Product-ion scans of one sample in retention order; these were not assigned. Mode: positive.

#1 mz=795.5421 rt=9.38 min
BIG PEAKS [>50%]:
795.5416
SMALL PEAKS [<10%]:
795.6682,795.7242,795.8028,795.8857

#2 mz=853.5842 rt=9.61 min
BIG PEAKS [>50%]:
853.5839
SMALL PEAKS [<10%]:
94.9528

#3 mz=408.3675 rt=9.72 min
BIG PEAKS [>50%]:
273.1864,408.3619
MID-SIZE PEAKS [10-50%]:
54.9278,69.9360,79.1015,115.0991,124.9252,144.1504,156.1169,170.9523,233.0918,251.7570,275.7669,300.8047,393.3976

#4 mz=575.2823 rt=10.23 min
BIG PEAKS [>50%]:
575.2823
SMALL PEAKS [<10%]:
63.9204,63.9347,64.0319,455.3331,456.3358,495.3248

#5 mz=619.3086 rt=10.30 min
BIG PEAKS [>50%]:
619.3081
SMALL PEAKS [<10%]:
68.9237,499.3590,500.3621,539.3487

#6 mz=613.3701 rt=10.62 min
BIG PEAKS [>50%]:
613.3696
SMALL PEAKS [<10%]:
515.3303,516.3355,595.3572

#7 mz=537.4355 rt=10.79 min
BIG PEAKS [>50%]:
54.9856,94.9062,129.1023,135.1167,196.8063,238.0135,264.7866,297.2400,324.8887,341.2635,353.9616,397.3361,443.9680,486.9119,494.8799,523.0374

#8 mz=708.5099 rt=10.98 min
BIG PEAKS [>50%]:
197.0595
MID-SIZE PEAKS [10-50%]:
543.0779,551.3239,607.3839
SMALL PEAKS [<10%]:
71.9720,73.0284,98.9311,119.0245,163.1740,231.9345,277.0994,336.0621,348.0753,351.6530,432.7795,495.2606,525.2068,539.8973

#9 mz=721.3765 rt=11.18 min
BIG PEAKS [>50%]:
721.3749
SMALL PEAKS [<10%]:
601.4266,602.4305

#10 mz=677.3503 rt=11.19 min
BIG PEAKS [>50%]:
677.3499
SMALL PEAKS [<10%]:
557.4012,558.4030

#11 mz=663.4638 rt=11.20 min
BIG PEAKS [>50%]:
663.4634
SMALL PEAKS [<10%]:
663.5591,663.6026,663.6636,663.7236

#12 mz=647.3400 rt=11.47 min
BIG PEAKS [>50%]:
647.3389
SMALL PEAKS [<10%]:
71.9259,72.0374,527.3902,528.3930

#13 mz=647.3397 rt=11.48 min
BIG PEAKS [>50%]:
647.3398
SMALL PEAKS [<10%]:
71.9269,72.0384,527.3907,528.3915

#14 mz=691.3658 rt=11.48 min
BIG PEAKS [>50%]:
691.3655
SMALL PEAKS [<10%]:
76.9301,77.0412,571.4169,572.4204

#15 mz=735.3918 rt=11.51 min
BIG PEAKS [>50%]:
735.3918
SMALL PEAKS [<10%]:
81.9331,615.4429,616.4483

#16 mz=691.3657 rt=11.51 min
BIG PEAKS [>50%]:
691.3653
SMALL PEAKS [<10%]:
76.9301,571.4154,572.4194

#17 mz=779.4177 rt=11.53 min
BIG PEAKS [>50%]:
779.4175
SMALL PEAKS [<10%]:
69.0016,659.4734

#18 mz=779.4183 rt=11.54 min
BIG PEAKS [>50%]:
779.4163
SMALL PEAKS [<10%]:
53.9887,67.0214,76.9274,85.0378,128.9231,135.1172,170.8533,194.2466,326.8971,387.2412,659.4689,737.0982,748.3065

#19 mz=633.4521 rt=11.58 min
BIG PEAKS [>50%]:
633.4540
SMALL PEAKS [<10%]:
321.2050,349.1601,503.3671,513.3763

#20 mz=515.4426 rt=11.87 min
BIG PEAKS [>50%]:
515.4469
SMALL PEAKS [<10%]:
58.0136,103.8795,107.8484,114.0411,126.9997,128.0735,132.9107,147.1154,203.0648,206.9124,219.9630,252.1066,280.7391,296.1580,321.3534,329.8986,407.0932

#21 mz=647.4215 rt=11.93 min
BIG PEAKS [>50%]:
535.2966,591.3561
MID-SIZE PEAKS [10-50%]:
71.9041,71.9266,86.9736,149.8089,194.8208,221.1150,261.0597,288.0583,293.2104,297.3562,307.2250,322.3841,325.7898,379.9186,479.2320,531.6559

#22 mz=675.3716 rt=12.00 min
BIG PEAKS [>50%]:
675.3702
SMALL PEAKS [<10%]:
75.0416,109.1209,109.8483,135.0037,165.8893,213.0979,228.2091,241.7675,328.6536,367.7813,391.2082,403.1883,468.4465,503.3704,517.3864,555.4168,598.5795

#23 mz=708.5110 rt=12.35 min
BIG PEAKS [>50%]:
495.2644,551.3267
MID-SIZE PEAKS [10-50%]:
607.3882,708.5130
SMALL PEAKS [<10%]:
55.0298,100.9616,103.8474,114.9240,125.8798,149.9920,187.9564,222.2639,223.9292,303.1902,320.8748,384.9166,387.7090,663.4418

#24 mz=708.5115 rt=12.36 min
BIG PEAKS [>50%]:
495.2643,551.3264
MID-SIZE PEAKS [10-50%]:
607.3899,708.5072
SMALL PEAKS [<10%]:
55.0293,89.8804,140.0368,153.0369,189.2371,201.9050,205.8904,208.8786,240.2936,354.7930,433.0166,439.1997,517.9938,601.1882

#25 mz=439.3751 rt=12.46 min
BIG PEAKS [>50%]:
439.3752
MID-SIZE PEAKS [10-50%]:
327.0782,371.1624,383.1396
SMALL PEAKS [<10%]:
62.8846,117.9165,133.0929,299.7077,355.2384

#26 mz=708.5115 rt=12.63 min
BIG PEAKS [>50%]:
495.2645,551.3275
MID-SIZE PEAKS [10-50%]:
607.3899
SMALL PEAKS [<10%]:
55.0298,96.0302,96.0355,135.8178,135.9846,201.8110,204.1406,298.1681,338.1638,342.9778,363.3746,385.9958,439.2014,472.2191,642.5449

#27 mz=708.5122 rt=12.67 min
BIG PEAKS [>50%]:
495.2647,551.3281
MID-SIZE PEAKS [10-50%]:
607.3918
SMALL PEAKS [<10%]:
69.8972,94.9379,153.8378,156.8907,208.0292,237.2464,299.3747,299.8439,308.8183,340.3011,340.7396,425.1516,439.2004,444.9445,590.3482

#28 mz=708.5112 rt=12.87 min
BIG PEAKS [>50%]:
495.2645,551.3265
MID-SIZE PEAKS [10-50%]:
607.3904
SMALL PEAKS [<10%]:
55.0295,100.9875,117.9376,135.9286,151.9722,298.0597,300.1636,350.1086,409.9823,439.2013,537.9108,566.4924,575.9278,615.1467,647.8663

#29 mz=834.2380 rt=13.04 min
BIG PEAKS [>50%]:
167.0548,239.0941,299.0609,355.0688,357.0681
MID-SIZE PEAKS [10-50%]:
91.0569,221.0832,225.0425,240.0956,241.0908,285.0081,300.0611,301.0576,344.9761,356.0690,359.0267,360.0270,361.0253

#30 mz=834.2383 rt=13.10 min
BIG PEAKS [>50%]:
167.0552,239.0944,299.0611,355.0693,357.0672
MID-SIZE PEAKS [10-50%]:
91.0569,149.0446,225.0428,240.0958,241.0914,285.0084,300.0616,301.0583,356.0707,359.0281,360.0277,361.0259,373.0792

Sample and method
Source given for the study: environmental samples
Mass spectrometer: LTQ Orbitrap Elite
Material: sea spray aerosol on filter
Project: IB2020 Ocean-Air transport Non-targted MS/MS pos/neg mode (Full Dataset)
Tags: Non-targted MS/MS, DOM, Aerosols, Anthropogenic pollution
